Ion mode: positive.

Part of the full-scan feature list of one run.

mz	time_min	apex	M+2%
491.277	13.07	4.3e1	-
335.154	13.07	3.0e1	-
900.476	13.07	2.5e1	-
595.297	13.08	6.8e1	-
464.212	13.08	4.6e1	-
622.370	13.08	3.4e1	-
750.437	13.08	2.0e1	-
812.462	13.09	5.6e1	-
926.430	13.09	4.8e1	-
466.715	13.10	5.0e1	-
903.478	13.10	3.4e1	-
856.518	13.10	2.5e1	-
271.192	13.11	4.9e1	-
279.198	13.11	2.7e1	-
435.254	13.12	4.9e1	-
140.995	13.12	2.7e1	-
261.227	13.12	2.1e1	-
812.448	13.13	4.1e1	-
682.333	13.13	3.0e1	-
683.350	13.13	2.9e1	-
533.416	13.15	3.5e1	-
353.273	13.17	7.6e1	-
682.344	13.17	3.0e1	-
335.155	13.17	2.9e1	-
489.163	13.17	2.1e1	-
435.248	13.17	8.4e1	-
141.981	13.18	3.3e1	-
261.221	13.19	2.4e1	-
143.963	13.20	3.4e1	-
418.242	13.21	3.2e1	-
491.172	13.22	6.7e1	-
182.966	13.22	2.7e1	-
184.986	13.23	5.0e1	-
165.989	13.23	2.0e1	-
515.322	13.25	2.2e1	-
143.959	13.26	5.0e1	-
243.888	13.26	2.1e1	-
491.168	13.27	7.1e1	-
458.239	13.27	3.2e1	-
141.960	13.27	2.5e1	-
493.173	13.28	3.3e1	-
263.237	13.28	6.8e1	-
113.014	13.28	2.6e1	-
869.490	13.29	5.9e1	-
140.995	13.29	2.9e1	-
419.262	13.29	2.3e1	-
489.168	13.29	2.2e1	-
263.236	13.30	6.0e1	-
184.990	13.30	4.9e1	-
182.970	13.30	2.7e1	-
335.258	13.32	2.6e1	-
186.982	13.33	2.3e1	-
139.988	13.34	5.6e1	-
141.987	13.34	2.5e1	-
779.458	13.35	2.3e1	-
263.241	13.37	4.3e1	-
243.886	13.37	2.2e1	-
966.528	13.41	3.1e1	-
158.964	13.42	2.3e1	-
115.966	13.43	2.9e1	-
918.528	13.45	2.2e1	-
509.284	13.45	3.6e1	-
140.994	13.46	2.9e1	-
639.118	13.46	2.4e1	-
243.890	13.48	2.3e1	-
336.327	13.48	2.3e1	-
111.520	13.50	4.6e1	-
988.521	13.50	3.0e1	-
524.373	13.50	2.4e1	-
466.265	13.51	8.2e1	-
473.265	13.51	5.3e1	-
511.226	13.51	4.2e1	-
967.551	13.51	2.3e1	-
888.523	13.53	4.9e1	-
537.187	13.54	4.7e1	-
639.131	13.54	3.2e1	-
530.383	13.54	3.1e1	-
705.344	13.54	2.4e1	-
290.605	13.55	5.1e1	-
511.218	13.55	3.5e1	-
182.963	13.55	2.4e1	-
529.388	13.55	8.7e1	-
271.094	13.55	4.3e1	-
889.536	13.55	2.7e1	-
512.226	13.55	2.1e1	-
967.530	13.56	2.6e1	-
617.418	13.56	2.4e1	-
616.416	13.56	2.2e1	-
304.974	13.57	3.5e1	-
894.484	13.58	6.6e1	-
531.264	13.58	3.2e1	-
507.258	13.58	3.0e1	-
917.518	13.59	5.5e1	-
538.189	13.60	2.1e1	-
457.238	13.61	4.1e1	-
673.429	13.61	3.5e1	-
615.403	13.61	2.1e1	-
509.286	13.61	3.9e1	-
141.984	13.61	3.7e1	-
140.997	13.61	2.6e1	-
